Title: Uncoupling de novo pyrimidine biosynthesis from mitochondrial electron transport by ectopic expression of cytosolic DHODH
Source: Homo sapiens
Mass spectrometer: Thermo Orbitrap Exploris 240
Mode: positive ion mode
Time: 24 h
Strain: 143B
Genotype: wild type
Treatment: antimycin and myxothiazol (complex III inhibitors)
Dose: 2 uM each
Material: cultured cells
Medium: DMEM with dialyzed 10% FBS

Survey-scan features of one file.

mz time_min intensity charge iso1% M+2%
770.569 1.21 1.8e5 - - -
439.141 1.21 1.5e5 - - -
488.153 1.21 1.4e5 - - -
648.423 1.21 9.5e4 - - -
416.268 1.21 8.9e4 - - -
798.601 1.21 8.5e4 - - -
521.197 1.22 1.9e5 - - -
594.313 1.22 1.7e5 1 46 -
223.064 1.22 1.6e5 - - -
470.347 1.22 1.5e5 - - -
622.408 1.22 1.2e5 - - -
336.311 1.22 1.2e5 - - -
466.265 1.22 8.2e4 - - -
428.146 1.22 7.8e4 - - -
572.334 1.24 3.2e5 1 37 -
324.217 1.24 1.7e5 - - -
283.092 1.24 1.5e5 - - -
522.210 1.24 1.4e5 - - -
271.227 1.24 1.3e5 - - -
222.121 1.24 1.3e5 - - -
553.275 1.24 1.1e5 - - -
472.172 1.26 3.5e5 1 34 -
550.351 1.26 1.9e5 - - -
269.247 1.26 1.6e5 - - -
299.258 1.26 1.4e5 - - -
369.352 1.26 1.2e5 - - -
340.248 1.26 1.2e5 - - -
528.272 1.26 1.2e5 - - -
556.304 1.26 1.0e5 - - -
523.323 1.26 1.0e5 - - -
500.322 1.26 8.8e4 - - -
309.206 1.27 1.6e5 - - -
359.164 1.27 1.6e5 - - -
205.086 1.27 1.4e5 - - -
432.178 1.27 1.3e5 - - -
313.237 1.27 9.9e4 - - -
548.335 1.27 9.6e4 - - -
304.248 1.27 9.5e4 - - -
311.185 1.29 9.2e5 1 18 -
221.117 1.29 5.6e5 - - -
442.316 1.29 4.4e5 1 25 -
259.169 1.29 3.7e5 - - -
328.212 1.29 3.6e5 - - -
267.172 1.29 2.4e5 - - -
297.242 1.29 2.0e5 - - -
315.174 1.29 1.4e5 - - -
260.168 1.29 1.3e5 - - -
486.306 1.29 1.0e5 - - -
480.309 1.29 9.2e4 - - -
139.123 1.29 8.0e4 - - -
530.288 1.30 6.3e5 - - -
259.190 1.30 4.1e5 - - -
295.190 1.30 3.2e5 - - -
381.148 1.30 2.8e5 - - -
395.243 1.30 2.7e5 - - -
356.243 1.30 2.6e5 - - -
244.137 1.30 2.1e5 - - -
408.223 1.30 2.1e5 - - -
262.144 1.30 2.1e5 - - -
311.179 1.30 1.9e5 - - -
341.316 1.30 1.8e5 - - -
342.264 1.30 1.6e5 - - -
290.142 1.30 1.6e5 - - -
278.183 1.30 1.5e5 - - -
404.264 1.30 1.4e5 - - -
369.227 1.30 1.3e5 - - -
273.185 1.30 1.2e5 - - -
309.170 1.30 1.0e5 - - -
165.055 1.30 8.9e4 - - -
444.178 1.30 7.5e4 - - -
279.159 1.32 9.3e5 1 21 -
298.274 1.32 8.9e5 - - -
343.332 1.32 4.0e5 1 22 -
227.200 1.32 3.6e5 - - -
295.210 1.32 2.2e5 - - -
344.243 1.32 1.9e5 - - -
554.288 1.32 1.3e5 - - -
316.212 1.32 1.2e5 - - -
370.259 1.32 1.1e5 - - -
253.216 1.32 1.1e5 - - -
327.138 1.32 9.2e4 - - -
250.051 1.32 9.0e4 - - -
256.175 1.32 9.0e4 - - -
367.132 1.33 1.2e6 1 22 -
269.211 1.33 2.3e5 - - -
322.238 1.33 2.0e5 - - -
312.217 1.33 1.9e5 - - -
257.190 1.33 1.7e5 - - -
400.280 1.33 1.6e5 - - -
419.240 1.33 1.6e5 - - -
286.238 1.33 1.3e5 - - -
376.191 1.33 1.1e5 - - -
397.258 1.35 6.1e5 1 27 -
277.180 1.35 5.1e5 - - -
496.304 1.35 3.2e5 - - -
255.159 1.35 3.2e5 - - -
522.319 1.35 3.2e5 - - -
105.070 1.35 2.8e5 - - -
386.254 1.35 2.6e5 - - -
413.253 1.35 2.4e5 - - -
